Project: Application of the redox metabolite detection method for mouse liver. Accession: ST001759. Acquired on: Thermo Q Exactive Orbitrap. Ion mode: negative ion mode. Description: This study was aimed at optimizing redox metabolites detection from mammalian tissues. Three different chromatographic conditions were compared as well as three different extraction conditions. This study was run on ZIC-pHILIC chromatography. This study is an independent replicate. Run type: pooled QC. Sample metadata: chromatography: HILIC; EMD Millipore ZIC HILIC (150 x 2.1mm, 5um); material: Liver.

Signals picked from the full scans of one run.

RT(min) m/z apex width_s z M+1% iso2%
9.23 313.061 2.5e4 18 - - -
9.23 558.983 2.5e4 3 - - -
9.23 280.207 2.3e4 3 - - -
9.23 335.096 2.2e4 10 - - -
9.23 253.145 2.0e4 6 - - -
9.23 263.958 1.9e4 3 - - -
9.23 616.018 1.9e4 6 - - -
9.25 286.978 6.0e4 18 - - -
9.25 787.121 1.6e5 10 1 36 -
9.25 257.981 1.4e5 4 - - -
9.25 286.060 8.4e4 3 - - -
9.25 469.019 8.3e4 12 - - -
9.25 192.023 6.4e4 9 - - -
9.25 105.936 4.9e4 38 - - -
9.25 146.059 4.4e4 12 - - -
9.25 93.019 3.8e4 7 - - -
9.25 319.048 3.7e4 5 - - -
9.25 197.976 3.4e4 6 - - -
9.25 159.066 3.3e4 11 - - -
9.25 308.981 2.9e4 3 - - -
9.25 242.221 2.5e4 7 - - -
9.25 73.568 2.3e4 11 - - -
9.25 304.070 2.1e4 9 - - -
9.25 265.164 2.1e4 4 - - -
9.25 493.125 2.0e4 6 - - -
9.25 259.985 1.8e4 4 - - -
9.27 267.072 4.5e4 13 - - -
9.27 374.054 1.8e4 6 - - -
9.28 124.012 1.0e5 4 - - -
9.28 164.000 8.7e4 19 - - -
9.28 175.038 8.5e4 12 - - -
9.28 196.054 7.2e4 19 - - -
9.28 185.969 4.5e4 23 - - -
9.28 86.025 3.6e4 12 - - -
9.28 185.118 3.3e4 150 - - -
9.28 206.011 3.2e4 6 - - -
9.28 167.038 2.6e4 23 - - -
9.28 96.985 2.6e4 9 - - -
9.28 310.997 2.4e4 11 - - -
9.28 308.024 1.8e4 4 - - -
9.30 364.089 6.8e4 8 - - -
9.30 541.057 1.4e5 11 1 24 -
9.30 478.069 1.3e5 12 1 17 5
9.30 223.028 9.2e4 25 - - -
9.30 158.127 7.7e4 289 - - -
9.30 121.041 7.1e4 140 - - -
9.30 343.076 6.1e4 13 - - -
9.30 500.051 5.4e4 13 - - -
9.30 170.046 4.4e4 12 - - -
9.30 224.083 4.1e4 68 - - -
9.30 113.061 3.8e4 103 - - -
9.30 149.010 3.8e4 26 - - -
9.30 331.093 3.0e4 18 - - -
9.30 305.212 3.0e4 6 - - -
9.30 73.569 2.8e4 14 - - -
9.30 163.025 2.8e4 44 - - -
9.30 439.055 2.4e4 5 - - -
9.30 221.119 2.1e4 8 - - -
9.32 292.059 1.3e5 10 - - -
9.32 249.171 1.8e4 5 - - -
9.33 131.046 9.8e4 18 - - -
9.33 144.067 4.8e4 12 - - -
9.33 809.103 4.2e4 9 - - -
9.33 254.221 4.2e4 17 - - -
9.33 93.019 3.9e4 6 - - -
9.33 314.041 3.5e4 6 - - -
9.33 127.040 3.4e4 55 - - -
9.33 97.030 3.0e4 57 - - -
9.33 316.035 3.0e4 10 - - -
9.33 113.036 2.9e4 18 - - -
9.33 313.113 2.8e4 8 - - -
9.33 305.065 2.6e4 5 - - -
9.33 141.056 2.3e4 32 - - -
9.33 166.066 2.1e4 6 - - -
9.35 168.082 1.4e5 950 - - -
9.35 535.027 6.2e4 17 - - -
9.35 356.976 5.5e4 12 - - -
9.35 235.121 5.0e4 27 - - -
9.35 562.037 4.3e4 13 - - -
9.35 684.088 4.1e4 12 - - -
9.35 125.900 2.5e4 15 - - -
9.35 334.071 2.3e4 18 - - -
9.35 145.087 1.9e4 8 - - -
9.35 227.165 1.9e4 6 - - -
9.35 647.049 1.8e4 8 - - -
9.38 286.060 1.3e5 3 - - -
9.38 257.981 1.1e5 3 - - -
9.38 166.054 9.5e4 38 - - -
9.38 123.902 7.2e4 51 - - -
9.38 207.036 4.8e4 11 - - -
9.38 169.087 4.4e4 55 - - -
9.38 200.056 3.5e4 11 - - -
9.38 151.077 3.4e4 14 - - -
9.38 273.008 2.6e4 11 - - -
9.38 503.055 2.2e4 3 - - -
9.38 105.056 2.0e4 14 - - -
9.38 166.044 1.9e4 20 - - -
9.38 297.243 1.8e4 5 - - -
9.40 254.015 5.2e4 24 - - -
9.40 185.082 5.2e4 177 - - -
